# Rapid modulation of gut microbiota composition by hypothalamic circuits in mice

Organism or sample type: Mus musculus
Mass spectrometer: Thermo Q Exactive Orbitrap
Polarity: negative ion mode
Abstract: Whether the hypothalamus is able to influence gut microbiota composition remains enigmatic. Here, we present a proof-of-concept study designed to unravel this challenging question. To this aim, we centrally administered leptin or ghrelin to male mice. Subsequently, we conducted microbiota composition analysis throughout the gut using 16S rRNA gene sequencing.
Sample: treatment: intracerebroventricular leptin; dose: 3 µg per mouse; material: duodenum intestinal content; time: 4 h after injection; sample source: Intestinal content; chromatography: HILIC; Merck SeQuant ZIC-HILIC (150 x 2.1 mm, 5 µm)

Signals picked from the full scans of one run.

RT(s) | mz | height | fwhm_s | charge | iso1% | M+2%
204 | 269.0244 | 5.3e4 | 42 | - | - | -
208 | 381.1015 | 8.6e5 | 23 | 1 | 20 | -
208 | 226.9969 | 5.7e5 | 23 | - | - | -
208 | 210.0084 | 5.5e5 | 16 | - | - | -
208 | 467.1923 | 4.7e5 | 16 | 1 | 29 | -
208 | 169.0516 | 2.9e5 | 39 | - | - | -
208 | 321.1557 | 2.7e5 | 13 | - | - | -
208 | 251.0522 | 2.4e5 | 13 | - | - | -
208 | 238.0215 | 2.1e5 | 16 | - | - | -
208 | 229.0064 | 1.9e5 | 55 | - | - | -
208 | 241.0125 | 1.7e5 | 23 | - | - | -
208 | 267.0275 | 1.5e5 | 29 | - | - | -
208 | 126.0209 | 6.8e4 | 45 | - | - | -
208 | 243.0093 | 5.6e4 | 23 | - | - | -
208 | 153.0317 | 4.8e4 | 36 | - | - | -
208 | 497.2028 | 4.6e4 | 16 | - | - | -
208 | 187.0986 | 3.3e4 | 45 | - | - | -
211 | 687.3558 | 6.4e5 | 16 | 1 | 36 | -
211 | 144.0678 | 3.1e5 | 13 | - | - | -
211 | 71.0139 | 1.8e5 | 33 | - | - | -
211 | 196.0081 | 1.7e5 | 16 | - | - | -
211 | 170.0470 | 1.1e5 | 13 | - | - | -
211 | 276.9886 | 7.9e4 | 10 | - | - | -
211 | 224.0337 | 7.8e4 | 13 | - | - | -
211 | 237.0617 | 7.2e4 | 16 | - | - | -
211 | 126.0321 | 6.0e4 | 55 | - | - | -
211 | 85.0299 | 5.9e4 | 36 | - | - | -
211 | 159.0674 | 5.9e4 | 16 | - | - | -
211 | 85.0048 | 5.2e4 | 88 | - | - | -
211 | 237.0258 | 5.1e4 | 45 | - | - | -
211 | 109.0420 | 4.4e4 | 46 | - | - | -
211 | 497.2382 | 4.2e4 | 13 | - | - | -
211 | 125.0005 | 3.7e4 | 32 | - | - | -
214 | 209.0422 | 5.2e5 | 20 | 1 | 15 | -
214 | 131.0362 | 3.4e5 | 32 | - | - | -
214 | 116.0367 | 3.0e5 | 16 | - | - | -
214 | 239.0776 | 2.8e5 | 13 | - | - | -
214 | 697.4833 | 2.1e5 | 26 | 1 | 41 | -
214 | 182.0234 | 2.1e5 | 16 | - | - | -
214 | 514.2846 | 2.1e5 | 36 | - | - | -
214 | 645.3443 | 1.5e5 | 13 | - | - | -
214 | 113.0257 | 1.5e5 | 42 | - | - | -
214 | 336.1125 | 1.3e5 | 20 | - | - | -
214 | 310.0967 | 1.1e5 | 13 | - | - | -
214 | 418.2079 | 1.1e5 | 13 | - | - | -
214 | 74.0249 | 1.1e5 | 13 | - | - | -
214 | 379.2128 | 8.1e4 | 29 | - | - | -
214 | 263.0385 | 7.8e4 | 13 | - | - | -
214 | 138.0321 | 7.7e4 | 39 | - | - | -
214 | 153.0205 | 5.6e4 | 29 | - | - | -
214 | 251.0409 | 5.4e4 | 16 | - | - | -
214 | 160.9926 | 5.1e4 | 13 | - | - | -
214 | 399.2257 | 4.7e4 | 23 | - | - | -
214 | 137.0256 | 4.6e4 | 39 | - | - | -
214 | 166.0519 | 4.3e4 | 33 | - | - | -
214 | 467.3021 | 4.2e4 | 26 | - | - | -
214 | 682.3794 | 3.9e4 | 13 | - | - | -
214 | 127.0050 | 3.2e4 | 23 | - | - | -
217 | 68.9958 | 9.0e5 | 32 | - | - | -
217 | 699.4992 | 6.1e5 | 36 | 1 | 40 | 12
217 | 850.3697 | 3.7e5 | 16 | 1 | 48 | -
217 | 183.0067 | 2.1e5 | 13 | - | - | -
217 | 193.0362 | 1.8e5 | 23 | - | - | -
217 | 341.1835 | 1.1e5 | 23 | - | - | -
217 | 185.0044 | 9.3e4 | 19 | - | - | -
217 | 690.3187 | 8.4e4 | 26 | - | - | -
217 | 717.4737 | 7.2e4 | 26 | - | - | -
217 | 183.0340 | 6.7e4 | 16 | - | - | -
217 | 210.0263 | 6.2e4 | 16 | - | - | -
217 | 151.9999 | 4.9e4 | 133 | - | - | -
217 | 385.2096 | 4.6e4 | 26 | - | - | -
217 | 213.0887 | 4.4e4 | 20 | - | - | -
217 | 394.1906 | 4.3e4 | 26 | - | - | -
217 | 146.0373 | 4.1e4 | 32 | - | - | -
217 | 136.0529 | 4.1e4 | 42 | - | - | -
217 | 182.9705 | 4.0e4 | 29 | - | - | -
217 | 483.2055 | 3.8e4 | 16 | - | - | -
217 | 349.0028 | 3.3e4 | 33 | - | - | -
217 | 386.1936 | 3.2e4 | 13 | - | - | -
217 | 188.0108 | 3.1e4 | 26 | - | - | -
217 | 161.0440 | 2.8e4 | 23 | - | - | -
221 | 148.0251 | 2.2e5 | 16 | - | - | -
221 | 414.0651 | 1.7e5 | 16 | - | - | -
221 | 330.0244 | 1.7e5 | 16 | - | - | -
221 | 296.0809 | 1.4e5 | 13 | - | - | -
221 | 492.2265 | 1.3e5 | 26 | 1 | 34 | -
221 | 329.1468 | 8.7e4 | 23 | - | - | -
221 | 300.1566 | 5.8e4 | 16 | - | - | -
221 | 369.2145 | 5.5e4 | 13 | - | - | -
221 | 279.1019 | 5.5e4 | 16 | - | - | -
221 | 140.0114 | 5.3e4 | 127 | - | - | -
221 | 187.0428 | 4.9e4 | 13 | - | - | -
221 | 231.0513 | 4.5e4 | 23 | - | - | -
221 | 203.9979 | 3.7e4 | 16 | - | - | -
221 | 274.0234 | 3.6e4 | 23 | - | - | -
224 | 134.8663 | 8.5e5 | 36 | - | - | -
224 | 131.0474 | 6.9e5 | 13 | - | - | -
224 | 671.4662 | 6.6e5 | 33 | 1 | 47 | 13
224 | 136.8644 | 3.8e5 | 46 | - | - | -
224 | 182.9818 | 3.3e5 | 58 | - | - | -
224 | 232.0653 | 2.6e5 | 16 | - | - | -
224 | 150.0363 | 2.4e5 | 16 | - | - | -
224 | 302.1359 | 2.1e5 | 13 | - | - | -
224 | 248.0777 | 1.8e5 | 13 | - | - | -
224 | 365.1321 | 1.8e5 | 10 | - | - | -
224 | 217.0835 | 1.7e5 | 16 | - | - | -
224 | 88.0411 | 1.5e5 | 13 | - | - | -
224 | 192.0345 | 1.2e5 | 16 | - | - | -
224 | 63.9925 | 9.4e4 | 16 | - | - | -
224 | 485.1660 | 8.3e4 | 16 | - | - | -
224 | 246.0984 | 7.2e4 | 13 | - | - | -
224 | 338.1121 | 6.7e4 | 29 | - | - | -
224 | 392.1406 | 6.6e4 | 36 | - | - | -
224 | 236.0052 | 6.4e4 | 26 | - | - | -
224 | 247.0630 | 5.5e4 | 26 | - | - | -
224 | 90.9942 | 5.2e4 | 127 | - | - | -
224 | 834.4325 | 4.8e4 | 19 | - | - | -
224 | 221.0305 | 3.9e4 | 55 | - | - | -
224 | 90.9865 | 3.1e4 | 36 | - | - | -
224 | 187.0728 | 2.8e4 | 13 | - | - | -
227 | 498.3046 | 7.3e5 | 26 | - | - | -
227 | 254.0154 | 6.0e5 | 19 | 1 | 5 | -
227 | 335.1353 | 3.5e5 | 19 | 1 | 23 | -
227 | 413.2409 | 2.7e5 | 13 | - | - | -
227 | 398.1306 | 2.5e5 | 13 | - | - | -
227 | 245.9842 | 2.4e5 | 19 | - | - | -
227 | 228.9826 | 1.8e5 | 137 | - | - | -
227 | 280.0785 | 1.7e5 | 13 | - | - | -
227 | 294.0467 | 1.6e5 | 19 | - | - | -
227 | 444.2097 | 1.4e5 | 16 | - | - | -
227 | 128.9843 | 1.4e5 | 45 | - | - | -
227 | 268.0306 | 1.4e5 | 20 | - | - | -
227 | 286.0415 | 1.1e5 | 19 | - | - | -
227 | 182.9763 | 7.9e4 | 32 | - | - | -
227 | 284.1615 | 7.8e4 | 13 | - | - | -
227 | 246.9411 | 6.9e4 | 13 | - | - | -
227 | 762.4971 | 6.4e4 | 13 | - | - | -
227 | 734.4634 | 6.1e4 | 16 | - | - | -
227 | 194.9897 | 3.6e4 | 26 | - | - | -
230 | 304.0972 | 4.2e5 | 19 | - | - | -
230 | 378.1594 | 3.6e5 | 29 | - | - | -
230 | 367.0934 | 3.2e5 | 16 | - | - | -
230 | 403.1612 | 9.2e4 | 19 | - | - | -
230 | 314.1722 | 8.3e4 | 16 | - | - | -
230 | 138.8614 | 6.8e4 | 26 | - | - | -
230 | 159.8880 | 5.6e4 | 16 | - | - | -
230 | 101.0254 | 5.3e4 | 36 | - | - | -
230 | 181.9959 | 3.7e4 | 19 | - | - | -
230 | 192.0677 | 3.1e4 | 33 | - | - | -
230 | 546.2561 | 2.8e4 | 16 | - | - | -
234 | 182.9815 | 4.2e5 | 101 | - | - | -
234 | 283.0822 | 2.3e5 | 13 | - | - | -
234 | 340.0741 | 1.0e5 | 13 | - | - | -
234 | 803.3962 | 8.6e4 | 19 | 1 | 39 | -
234 | 176.0033 | 7.3e4 | 26 | - | - | -
234 | 332.0813 | 4.9e4 | 19 | - | - | -
234 | 91.0166 | 3.2e4 | 26 | - | - | -
234 | 157.8732 | 3.1e4 | 26 | - | - | -
234 | 178.0271 | 2.8e4 | 19 | - | - | -
237 | 393.0650 | 1.2e5 | 23 | - | - | -
237 | 647.3441 | 1.0e5 | 16 | - | - | -
237 | 373.1511 | 8.0e4 | 13 | - | - | -
237 | 333.0286 | 7.2e4 | 23 | - | - | -
237 | 348.1240 | 5.3e4 | 29 | - | - | -
237 | 220.9631 | 5.3e4 | 62 | - | - | -
237 | 530.2879 | 3.1e4 | 23 | - | - | -
237 | 339.2000 | 2.8e4 | 26 | - | - | -
237 | 70.9482 | 2.5e4 | 16 | - | - | -
240 | 349.1505 | 2.3e5 | 16 | - | - | -
240 | 397.0969 | 1.0e5 | 26 | - | - | -
240 | 578.2295 | 8.6e4 | 16 | - | - | -
240 | 543.2785 | 8.0e4 | 19 | - | - | -
240 | 327.2333 | 3.9e4 | 26 | - | - | -
240 | 91.0227 | 2.8e4 | 26 | - | - | -
243 | 498.3201 | 6.9e5 | 52 | - | - | -
243 | 90.9987 | 8.8e4 | 32 | - | - | -
247 | 507.2218 | 1.2e5 | 16 | - | - | -
247 | 118.0523 | 6.4e4 | 146 | - | - | -
247 | 112.9911 | 5.8e4 | 26 | - | - | -
247 | 389.1455 | 5.7e4 | 19 | - | - | -
247 | 497.9862 | 5.6e4 | 29 | - | - | -
247 | 164.0728 | 3.7e4 | 58 | - | - | -
250 | 124.5756 | 3.6e5 | 39 | - | - | -
250 | 258.9916 | 2.3e5 | 23 | - | - | -
250 | 306.1017 | 1.4e5 | 26 | - | - | -
250 | 124.8263 | 9.6e4 | 42 | - | - | -
250 | 313.0866 | 8.4e4 | 23 | - | - | -
250 | 277.5072 | 5.3e4 | 49 | - | - | -
253 | 182.9982 | 2.8e5 | 23 | - | - | -
253 | 310.1772 | 1.5e5 | 16 | - | - | -
253 | 91.9906 | 1.4e5 | 39 | - | - | -
253 | 209.0673 | 1.3e5 | 23 | - | - | -
253 | 373.1732 | 1.3e5 | 16 | - | - | -
253 | 872.4732 | 9.8e4 | 13 | - | - | -
253 | 251.0411 | 2.5e4 | 23 | - | - | -
256 | 105.0204 | 6.8e5 | 13 | - | - | -
256 | 498.2594 | 3.6e5 | 45 | - | - | -
256 | 259.0933 | 1.9e5 | 16 | - | - | -
256 | 494.3126 | 1.8e5 | 19 | 1 | 29 | -
256 | 329.0308 | 1.5e5 | 19 | - | - | -
256 | 173.0576 | 1.4e5 | 16 | - | - | -
256 | 497.9987 | 5.7e4 | 32 | - | - | -
256 | 194.1043 | 3.4e4 | 65 | - | - | -
260 | 394.1546 | 4.2e5 | 19 | 1 | 24 | -
260 | 217.0834 | 3.3e5 | 16 | - | - | -
260 | 716.3815 | 1.7e5 | 13 | - | - | -
260 | 758.3942 | 8.1e4 | 13 | - | - | -
260 | 280.0784 | 5.7e4 | 16 | - | - | -
260 | 521.2384 | 3.6e4 | 19 | - | - | -
263 | 103.0047 | 4.4e5 | 29 | - | - | -
263 | 75.0090 | 4.2e5 | 42 | - | - | -
263 | 484.2737 | 3.9e5 | 29 | 1 | 26 | -
263 | 226.0032 | 2.3e5 | 13 | - | - | -
263 | 128.0705 | 1.7e5 | 19 | - | - | -
263 | 322.1332 | 5.5e4 | 23 | - | - | -
263 | 405.1704 | 4.2e4 | 13 | - | - | -
266 | 512.2292 | 2.7e5 | 19 | - | - | -
266 | 334.0966 | 1.4e5 | 36 | - | - | -
269 | 91.0014 | 5.6e5 | 33 | - | - | -
269 | 556.3320 | 3.1e5 | 10 | - | - | -
269 | 527.2677 | 2.4e5 | 16 | - | - | -
269 | 478.2115 | 2.0e5 | 13 | - | - | -
269 | 545.2784 | 1.1e5 | 16 | - | - | -
269 | 787.4198 | 6.4e4 | 32 | - | - | -
273 | 554.3164 | 9.1e5 | 16 | 1 | 36 | -
273 | 68.9958 | 8.9e5 | 32 | - | - | -
273 | 135.0270 | 4.9e5 | 13 | - | - | -
273 | 528.2629 | 3.0e5 | 16 | 1 | 27 | -
273 | 371.1938 | 1.6e5 | 26 | - | - | -
273 | 511.2554 | 1.2e5 | 39 | - | - | -
273 | 769.5056 | 8.2e4 | 36 | 1 | 59 | -
273 | 329.1032 | 7.9e4 | 19 | - | - | -
273 | 378.1598 | 6.3e4 | 16 | - | - | -
273 | 218.0672 | 6.2e4 | 13 | - | - | -
273 | 532.3025 | 5.6e4 | 26 | - | - | -
273 | 434.1874 | 3.0e4 | 23 | - | - | -
276 | 171.0089 | 6.3e5 | 13 | - | - | -
276 | 270.1456 | 4.2e5 | 16 | - | - | -
276 | 241.0585 | 1.2e5 | 13 | - | - | -
276 | 282.0663 | 1.1e5 | 13 | - | - | -
276 | 251.0597 | 1.1e5 | 16 | - | - | -
276 | 306.1225 | 1.0e5 | 19 | - | - | -
276 | 333.1420 | 9.7e4 | 13 | - | - | -
276 | 771.5226 | 8.5e4 | 16 | - | - | -
276 | 79.9566 | 4.6e4 | 58 | - | - | -
276 | 387.1299 | 4.5e4 | 23 | - | - | -
279 | 773.5368 | 8.0e5 | 19 | 1 | 43 | -
279 | 131.0361 | 6.0e5 | 10 | - | - | -
279 | 775.5517 | 3.7e5 | 23 | 1 | 46 | 11
279 | 180.9822 | 3.1e5 | 19 | - | - | -
279 | 288.1200 | 2.2e5 | 19 | - | - | -
279 | 385.2096 | 2.2e5 | 19 | - | - | -
279 | 241.0472 | 1.4e5 | 16 | - | - | -
279 | 148.0251 | 9.1e4 | 36 | - | - | -
279 | 422.1530 | 7.0e4 | 33 | - | - | -
279 | 574.2876 | 6.3e4 | 19 | - | - | -
279 | 439.1609 | 6.2e4 | 29 | - | - | -
279 | 115.0413 | 6.0e4 | 62 | - | - | -
279 | 324.0971 | 5.8e4 | 16 | - | - | -
279 | 311.1685 | 5.2e4 | 59 | - | - | -
279 | 224.0240 | 4.9e4 | 26 | - | - | -
279 | 92.9755 | 3.7e4 | 13 | - | - | -
279 | 374.0922 | 3.6e4 | 23 | - | - | -
279 | 137.0255 | 3.2e4 | 36 | - | - | -
282 | 255.0723 | 4.7e5 | 26 | - | - | -
282 | 239.0775 | 4.2e5 | 23 | 1 | 10 | -
282 | 350.1282 | 3.9e5 | 52 | 1 | 16 | -
282 | 175.0258 | 3.7e5 | 42 | - | - | -
282 | 71.0139 | 3.6e5 | 19 | - | - | -
282 | 182.9972 | 3.0e5 | 49 | - | - | -
282 | 296.0812 | 2.8e5 | 16 | - | - | -
282 | 113.0257 | 2.7e5 | 26 | - | - | -
282 | 308.0811 | 2.1e5 | 26 | - | - | -
282 | 533.1656 | 1.9e5 | 23 | 1 | 32 | -
282 | 276.9888 | 1.7e5 | 20 | - | - | -
282 | 263.0383 | 1.6e5 | 33 | - | - | -
282 | 150.0363 | 1.3e5 | 29 | - | - | -
282 | 493.1430 | 1.2e5 | 23 | - | - | -
282 | 101.0255 | 1.1e5 | 29 | - | - | -
282 | 278.9859 | 1.1e5 | 20 | - | - | -
282 | 761.5367 | 8.5e4 | 19 | 1 | 63 | -
282 | 237.0618 | 8.5e4 | 16 | - | - | -
282 | 100.9346 | 7.8e4 | 52 | - | - | -
282 | 290.0813 | 7.5e4 | 16 | - | - | -
282 | 126.0209 | 7.4e4 | 33 | - | - | -
282 | 112.9911 | 7.0e4 | 26 | - | - | -
282 | 82.9465 | 6.8e4 | 46 | - | - | -
282 | 192.0345 | 6.3e4 | 39 | - | - | -
282 | 542.3150 | 6.3e4 | 19 | - | - | -
282 | 399.2255 | 5.9e4 | 16 | - | - | -
282 | 121.0308 | 5.7e4 | 94 | - | - | -
282 | 396.0909 | 5.4e4 | 16 | - | - | -
282 | 234.0621 | 5.3e4 | 20 | - | - | -
282 | 152.9970 | 5.2e4 | 62 | - | - | -
282 | 186.0782 | 5.1e4 | 29 | - | - | -
282 | 204.0883 | 5.1e4 | 13 | - | - | -
282 | 127.0414 | 4.3e4 | 29 | - | - | -
282 | 327.2333 | 4.1e4 | 39 | - | - | -
285 | 119.0362 | 5.6e5 | 33 | - | - | -
285 | 134.0485 | 4.6e5 | 20 | - | - | -
285 | 347.1351 | 2.8e5 | 20 | 1 | 21 | -
285 | 128.9843 | 2.0e5 | 33 | - | - | -
285 | 182.0468 | 1.9e5 | 33 | - | - | -
285 | 91.0275 | 1.6e5 | 42 | - | - | -
285 | 499.2731 | 1.4e5 | 20 | - | - | -
285 | 183.0052 | 1.2e5 | 32 | - | - | -
285 | 128.0189 | 9.8e4 | 55 | - | - | -
285 | 144.9930 | 9.8e4 | 36 | - | - | -
285 | 300.1565 | 9.4e4 | 16 | - | - | -
285 | 166.0519 | 8.7e4 | 20 | - | - | -
285 | 330.1307 | 8.3e4 | 26 | - | - | -
285 | 136.9755 | 7.6e4 | 39 | - | - | -
285 | 134.8959 | 7.3e4 | 49 | - | - | -
285 | 183.0553 | 7.1e4 | 55 | - | - | -
285 | 543.2620 | 6.3e4 | 29 | - | - | -
285 | 90.9820 | 6.1e4 | 16 | - | - | -
285 | 509.2389 | 5.9e4 | 19 | - | - | -
285 | 486.2551 | 5.8e4 | 16 | - | - | -
285 | 136.0529 | 5.4e4 | 29 | - | - | -
285 | 213.0411 | 4.9e4 | 30 | - | - | -
285 | 125.0369 | 4.5e4 | 130 | - | - | -
285 | 251.0408 | 4.5e4 | 16 | - | - | -
285 | 91.0158 | 4.2e4 | 59 | - | - | -
289 | 80.9752 | 7.5e5 | 52 | - | - | -
289 | 250.0681 | 5.4e5 | 16 | - | - | -
289 | 169.0517 | 4.3e5 | 33 | - | - | -
289 | 291.0833 | 4.3e5 | 13 | 1 | 10 | -
289 | 83.0255 | 2.9e5 | 36 | - | - | -
289 | 281.0546 | 2.4e5 | 13 | - | - | -
289 | 507.2232 | 2.3e5 | 20 | - | - | -
289 | 168.0160 | 1.7e5 | 26 | - | - | -
289 | 237.0256 | 1.7e5 | 43 | - | - | -
289 | 329.0813 | 1.6e5 | 26 | - | - | -
289 | 245.0780 | 1.5e5 | 13 | - | - | -
289 | 417.1992 | 1.5e5 | 20 | - | - | -
289 | 219.0150 | 1.5e5 | 52 | - | - | -
289 | 268.0307 | 1.2e5 | 23 | - | - | -
289 | 265.0827 | 1.2e5 | 13 | - | - | -
289 | 113.0005 | 1.1e5 | 33 | - | - | -
289 | 100.0049 | 1.1e5 | 36 | - | - | -
289 | 166.0156 | 1.0e5 | 33 | - | - | -
289 | 188.0571 | 1.0e5 | 29 | - | - | -
289 | 163.0623 | 9.8e4 | 16 | - | - | -
289 | 211.0468 | 9.7e4 | 23 | - | - | -
289 | 138.0209 | 8.2e4 | 49 | - | - | -
289 | 294.0467 | 7.7e4 | 26 | - | - | -
289 | 453.1755 | 6.7e4 | 16 | - | - | -
289 | 236.0602 | 6.5e4 | 20 | - | - | -
289 | 156.0063 | 5.8e4 | 49 | - | - | -
289 | 721.5049 | 5.5e4 | 16 | - | - | -
289 | 69.0095 | 5.2e4 | 46 | - | - | -
289 | 212.9997 | 5.1e4 | 39 | - | - | -
289 | 162.0319 | 4.8e4 | 23 | - | - | -
289 | 230.0670 | 4.7e4 | 29 | - | - | -
289 | 310.9320 | 4.6e4 | 30 | - | - | -
289 | 163.0161 | 4.5e4 | 16 | - | - | -
289 | 266.0432 | 4.4e4 | 13 | - | - | -
289 | 229.0871 | 4.3e4 | 149 | - | - | -
289 | 447.2236 | 4.1e4 | 20 | - | - | -
289 | 221.0304 | 4.0e4 | 16 | - | - | -
289 | 547.2932 | 4.0e4 | 33 | - | - | -
289 | 134.9772 | 3.3e4 | 20 | - | - | -
292 | 134.8662 | 8.3e5 | 23 | - | - | -
292 | 136.8644 | 4.1e5 | 23 | - | - | -
292 | 570.3112 | 3.7e5 | 26 | 1 | 31 | -
292 | 259.0224 | 3.4e5 | 20 | - | - | -
292 | 182.9982 | 2.9e5 | 69 | - | - | -
292 | 556.3322 | 2.9e5 | 23 | 1 | 32 | -
292 | 223.0501 | 2.2e5 | 16 | - | - | -
292 | 359.1576 | 2.1e5 | 16 | - | - | -
292 | 96.0099 | 1.9e5 | 36 | - | - | -
292 | 167.0570 | 1.4e5 | 13 | - | - | -
292 | 413.2046 | 1.4e5 | 16 | - | - | -
292 | 243.9923 | 1.4e5 | 23 | - | - | -
292 | 674.3555 | 1.4e5 | 16 | - | - | -
292 | 387.1677 | 1.3e5 | 13 | - | - | -
292 | 395.1341 | 1.2e5 | 20 | - | - | -
292 | 297.0464 | 1.2e5 | 30 | - | - | -
292 | 289.0150 | 1.2e5 | 42 | - | - | -
292 | 363.1300 | 1.0e5 | 20 | - | - | -
292 | 124.0165 | 1.0e5 | 52 | - | - | -
292 | 139.0049 | 9.8e4 | 30 | - | - | -
292 | 72.9933 | 9.8e4 | 46 | - | - | -
292 | 118.9054 | 9.3e4 | 43 | - | - | -
292 | 330.0242 | 9.1e4 | 62 | - | - | -
292 | 261.0193 | 9.0e4 | 20 | - | - | -
292 | 352.1076 | 8.9e4 | 26 | - | - | -
292 | 229.0098 | 8.9e4 | 98 | - | - | -
292 | 337.0388 | 8.7e4 | 33 | - | - | -
292 | 525.2694 | 8.7e4 | 20 | - | - | -
292 | 145.0631 | 8.4e4 | 33 | - | - | -
292 | 155.8754 | 7.0e4 | 20 | - | - | -
292 | 218.0861 | 6.2e4 | 16 | - | - | -
292 | 164.0478 | 5.6e4 | 23 | - | - | -
292 | 325.1843 | 5.5e4 | 33 | - | - | -
292 | 114.0209 | 5.4e4 | 55 | - | - | -
292 | 213.0452 | 5.4e4 | 23 | - | - | -
292 | 112.9827 | 5.3e4 | 49 | - | - | -
292 | 231.0512 | 4.9e4 | 29 | - | - | -
292 | 238.0206 | 4.9e4 | 30 | - | - | -
